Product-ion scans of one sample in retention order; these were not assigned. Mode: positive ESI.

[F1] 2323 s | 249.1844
161.0958:1000; 118.0777:182; 184.9692:155; 150.0673:126; 191.0586:121; 197.1007:102; 206.1060:101; 231.1012:98; 84.9602:97; 162.0990:97;
188.0953:87; 160.1243:79; 196.0746:77; 203.1061:76; 125.9862:73; 196.0927:66; 176.1193:65; 133.1010:62; 56.9655:61; 209.0246:61;
189.0909:61; 116.9859:60; 98.9756:59; 215.1118:55; 187.0878:53; 173.0481:51; 249.1842:51; 205.0800:48; 145.0169:46; 179.0903:45;
109.1014:43; 95.0858:43; 163.0273:42; 81.0704:41; 202.9796:41; 183.0304:41

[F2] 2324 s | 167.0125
84.9601:1000; 102.9705:168; 125.9862:113

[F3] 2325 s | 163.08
100.0246:1000; 82.0143:651; 105.0337:560; 89.0601:195; 123.0403:158; 57.0706:83; 118.0349:71

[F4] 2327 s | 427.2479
171.1164:1000; 211.1479:908; 159.1166:818; 225.1635:804; 197.1321:755; 209.1322:737; 183.1166:679; 281.1892:656; 91.0546:649; 214.9171:642;
227.1789:620; 299.2003:553; 169.1010:551; 223.1476:549; 232.9275:544; 185.1322:508; 95.0858:500; 105.0701:461; 157.1011:437; 93.0703:424;
81.0704:421; 81.0340:420; 241.1583:414; 251.1790:400; 173.1322:397; 145.1010:396; 237.1633:391; 243.1740:388; 121.1011:385; 195.1168:380;
187.1477:342; 201.1272:338; 109.1013:331; 239.1792:323; 107.0857:315; 199.1478:307

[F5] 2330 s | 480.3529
318.2993:1000; 60.0451:515; 300.2890:410; 282.2786:298; 319.3028:174; 206.1021:97; 224.1130:91; 342.2994:51; 85.0287:43

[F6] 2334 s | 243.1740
243.1739:1000; 173.0958:922; 203.0588:410; 203.0759:323; 175.0639:198; 84.9601:130; 179.9903:130; 221.0692:116; 197.1322:109; 174.0991:105;
183.1165:98; 225.1269:98; 187.1113:79; 175.0811:78; 161.0118:63; 225.1633:59; 179.9809:53; 193.0745:53; 172.0833:47; 95.0859:44

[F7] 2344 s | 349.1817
243.1739:1000; 107.0163:690; 173.0959:220; 244.1774:162; 62.9906:78

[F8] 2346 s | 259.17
191.0587:1000; 219.0536:960; 154.9413:445; 173.0482:388; 172.9519:373; 189.0907:333; 241.1581:221; 147.0325:186; 259.1688:144; 177.9573:143;
136.9309:118; 195.9679:108; 197.1007:87; 199.1113:78; 209.0692:61; 172.9427:58; 206.1059:55; 237.0641:54; 129.0222:44; 190.0941:43;
195.9585:41

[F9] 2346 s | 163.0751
105.0336:1000; 163.0750:474; 100.0246:375; 82.0142:252; 89.0601:88; 106.0370:59; 123.0402:55

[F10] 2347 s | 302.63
285.1841:1000; 243.1374:709; 217.1218:612; 215.1062:278; 229.1219:247; 247.1323:190; 262.0855:184; 284.1722:123; 243.1734:121; 185.0118:99;
261.1100:81; 267.1735:78; 167.0013:78; 257.1530:72; 270.0471:71; 203.1064:69; 173.0959:63; 261.1480:61; 233.1007:60; 175.0750:60;
161.0593:57; 211.1042:56; 187.0752:54; 95.0853:51; 183.1165:50; 242.2476:49; 225.1635:48; 284.2094:48; 56.9651:48; 121.1012:46;
241.1586:45; 225.1269:44; 227.1427:44; 191.0588:43; 211.1480:42; 81.0699:41

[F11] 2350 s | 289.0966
262.0857:1000; 263.0891:164; 234.0908:111; 195.0550:50; 244.0751:48; 215.1064:47; 197.0958:42

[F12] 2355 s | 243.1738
173.0958:1000; 243.1739:939; 174.0991:104; 203.0760:97; 187.1115:86

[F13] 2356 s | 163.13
105.0337:1000; 100.0246:337; 82.0143:228; 89.0601:98; 106.0370:61; 123.0403:42

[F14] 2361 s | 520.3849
520.3848:1000; 461.3362:458; 486.3317:344; 460.3536:197; 443.3255:178; 462.3396:129; 184.0732:74; 149.0444:74; 419.9977:65; 487.3347:64;
281.0505:58; 269.1892:56; 299.0616:49; 73.0474:44; 257.0692:42; 478.3634:41; 444.3300:41; 84.0812:40; 419.2895:35; 300.0627:23;
458.3365:21; 401.9873:21; 282.0516:21; 86.0968:20; 113.9742:19

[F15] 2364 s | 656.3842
318.2994:1000; 60.0451:492; 300.2891:453; 282.2785:278; 319.3027:141; 141.0179:117; 85.0289:115; 243.1737:92; 97.0288:55; 360.3107:55;
224.1127:52; 301.2919:51; 342.2997:42; 91.0394:42; 61.0291:40

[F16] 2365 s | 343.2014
325.1899:1000; 282.1846:366; 326.1932:198; 291.1171:110; 327.0771:101; 163.0750:83; 101.0236:68; 283.1878:62; 105.0337:61; 279.0529:54;
240.2315:44

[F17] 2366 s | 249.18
205.0710:1000; 161.0957:791; 196.0658:445; 118.0777:145; 243.1739:118; 150.0672:94; 191.0587:89; 184.9692:86; 162.0990:76; 231.1012:71;
241.1580:68; 203.1062:63; 173.0958:62; 187.0603:59; 176.1191:58; 188.0953:56; 179.0903:54; 56.9655:53; 189.0907:53; 160.1244:52;
197.1006:46; 133.1010:43; 208.0928:43

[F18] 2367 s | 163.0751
105.0337:1000; 100.0247:727; 82.0143:471; 163.0751:461; 89.0602:144; 123.0403:102; 57.0706:59; 106.0371:50; 118.0350:48

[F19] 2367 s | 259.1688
191.0588:1000; 219.0537:947; 241.1583:553; 154.9415:454; 172.9520:395; 173.0483:373; 189.0908:290; 199.1115:235; 259.1689:235; 147.0326:207;
177.9574:156; 136.9310:114; 195.9680:112; 242.1617:84; 209.0695:78; 237.0640:54; 172.9428:52; 195.9585:47; 173.0959:45; 190.9625:42;
214.0747:42; 129.0223:42

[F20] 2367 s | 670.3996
318.2994:1000; 60.0451:492; 300.2891:438; 243.1739:366; 282.2785:321; 85.0289:174; 319.3027:165; 97.0287:156; 244.1772:90; 335.1665:82;
301.2928:71; 206.1021:67; 224.1125:58; 360.3097:57; 61.0291:55; 69.0341:53; 283.2823:52; 102.0552:45; 95.0859:42

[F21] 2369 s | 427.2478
243.1739:1000; 171.1165:844; 209.1321:721; 211.1478:698; 159.1165:666; 197.1322:643; 225.1634:641; 281.1894:606; 183.1165:580; 241.1582:532;
223.1478:527; 91.0546:456; 157.1009:446; 251.1791:431; 368.2781:424; 121.1012:422; 107.0857:404; 81.0340:396; 299.1999:394; 187.1478:388;
227.1790:381; 173.1322:374; 95.0858:366; 195.1165:354; 185.1322:349; 135.1166:335; 263.1787:329; 69.0705:328; 145.1009:319; 265.1942:313;
227.1428:310; 133.1009:309; 116.0707:307; 169.1009:307; 239.1789:298; 253.1948:298

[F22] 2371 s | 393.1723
243.1738:1000; 173.0958:310; 151.0056:160; 244.1771:142; 132.9952:79; 149.0231:55; 62.9906:43

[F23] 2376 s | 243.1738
173.0958:1000; 243.1738:968; 174.0991:114; 187.1114:97

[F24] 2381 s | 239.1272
105.0337:1000; 163.0750:968; 59.0499:494; 151.0387:95; 164.0784:93; 196.0470:65; 106.0371:62; 180.0339:43

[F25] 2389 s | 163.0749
105.0337:1000; 163.0750:432; 100.0246:224; 82.0143:164; 89.0601:53; 106.0370:53

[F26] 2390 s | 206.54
84.9602:1000; 125.9862:531; 102.9705:290; 150.0264:177; 143.9967:134; 133.1010:114; 73.0654:100; 173.0260:76; 149.0231:74; 120.9809:64;
151.0150:62; 189.1633:56; 69.0341:52; 119.0856:50; 161.1322:45; 99.0443:44

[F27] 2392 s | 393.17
243.1739:1000; 173.0958:316; 151.0057:195; 244.1772:153; 209.0441:122; 149.0231:114; 132.9952:88; 150.0264:59; 151.0387:58; 62.9906:55;
267.1737:50; 105.0007:45

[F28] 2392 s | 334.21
209.0440:1000; 210.0473:530; 255.1737:151; 243.1738:134; 171.0800:71; 227.1789:66; 237.1632:66; 256.1771:63; 273.1842:61; 211.0488:56

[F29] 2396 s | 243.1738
173.0958:1000; 243.1739:981; 203.0759:120; 174.0991:106; 187.1114:92; 225.1270:81; 203.0589:78; 213.1271:54; 225.1632:52; 179.9903:48;
175.0812:41

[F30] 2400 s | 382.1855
301.1792:1000; 189.0907:916; 258.1610:585; 302.1826:166; 318.1817:120; 259.1651:112; 341.0926:102; 269.1895:85; 190.0937:76; 202.0986:66;
249.1120:66; 81.0704:56; 95.0858:55

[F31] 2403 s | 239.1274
105.0337:1000; 163.0750:918; 59.0499:535; 164.0784:94; 106.0370:66; 151.0387:42

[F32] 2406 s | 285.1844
285.1842:1000; 267.1737:377; 199.1113:180; 225.1269:162; 211.1113:80; 229.1219:79; 213.1271:73; 268.1770:68; 239.1425:58; 157.0645:46;
243.1376:46; 257.1895:37; 197.0958:35; 215.1063:32; 243.1738:31; 238.1348:29; 171.0801:26; 226.1298:24; 212.1197:24; 231.1376:23;
187.1113:22; 200.1147:19; 160.9762:19; 98.9844:19; 217.1219:19; 201.1270:18; 63.0003:17; 222.9686:15; 185.0960:15

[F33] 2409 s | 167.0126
84.9601:1000; 102.9705:268; 125.9862:131; 120.9808:63

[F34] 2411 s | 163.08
105.0337:1000; 100.0246:632; 82.0143:435; 89.0601:204; 57.0706:81; 123.0403:65; 106.0370:54; 145.0646:47; 118.0349:40

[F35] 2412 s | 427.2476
209.1321:1000; 171.1164:880; 159.1165:877; 211.1478:824; 225.1634:789; 223.1478:765; 227.1790:742; 197.1322:667; 183.1165:666; 369.1361:643;
387.1468:599; 241.1582:523; 251.1791:523; 95.0858:519; 265.1946:516; 195.1165:502; 187.1479:501; 157.1010:493; 121.1011:488; 185.1321:480;
107.0856:480; 283.2051:477; 133.1010:472; 101.0599:465; 269.1894:444; 169.1007:441; 243.1737:437; 173.1322:434; 227.1427:411; 253.1946:400;
81.0340:399; 109.1014:399; 81.0703:384; 105.0700:382; 239.1787:375; 237.1638:373

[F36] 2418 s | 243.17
243.1739:1000; 173.0958:990; 203.0760:242; 174.0991:109; 203.0591:107; 187.1114:101; 179.9903:92; 225.1271:75; 175.0812:57; 175.0640:50;
84.9602:42; 225.1635:41

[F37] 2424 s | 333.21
209.0439:1000; 239.1424:311; 283.1685:212; 215.1062:148; 255.1737:121; 241.1217:104; 210.0472:98; 187.0749:93; 257.1528:83; 241.1580:60;
189.0905:58; 301.1789:54; 273.1840:54; 284.1716:52; 237.1631:45; 259.1686:45; 263.1271:45; 255.1373:44; 297.1839:44; 171.0799:40;
227.1788:40

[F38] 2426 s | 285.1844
285.1843:1000; 267.1738:369; 199.1114:186; 225.1270:151; 211.1114:73; 268.1772:67; 213.1271:63; 239.1427:55; 229.1219:49; 157.0646:46;
257.1896:45; 215.1064:45; 243.1375:33; 197.0959:30; 238.1348:29; 171.0801:27; 243.1739:25; 200.1147:23; 226.1299:22; 212.1201:22;
187.1114:22; 231.1377:20; 249.1633:18; 169.1010:17; 63.0003:15

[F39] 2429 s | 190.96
108.9044:1000; 149.9305:950; 149.0231:884; 128.0192:434; 110.0089:280; 59.0499:118; 150.0264:117; 105.9632:79; 149.9523:42

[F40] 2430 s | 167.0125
84.9601:1000; 102.9705:230; 125.9862:133; 120.9808:52; 102.0221:43; 111.0207:41

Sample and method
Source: Aspergillus wentii
Instrument: Q Exactive
Project: FAC-MS A terreus
Accession: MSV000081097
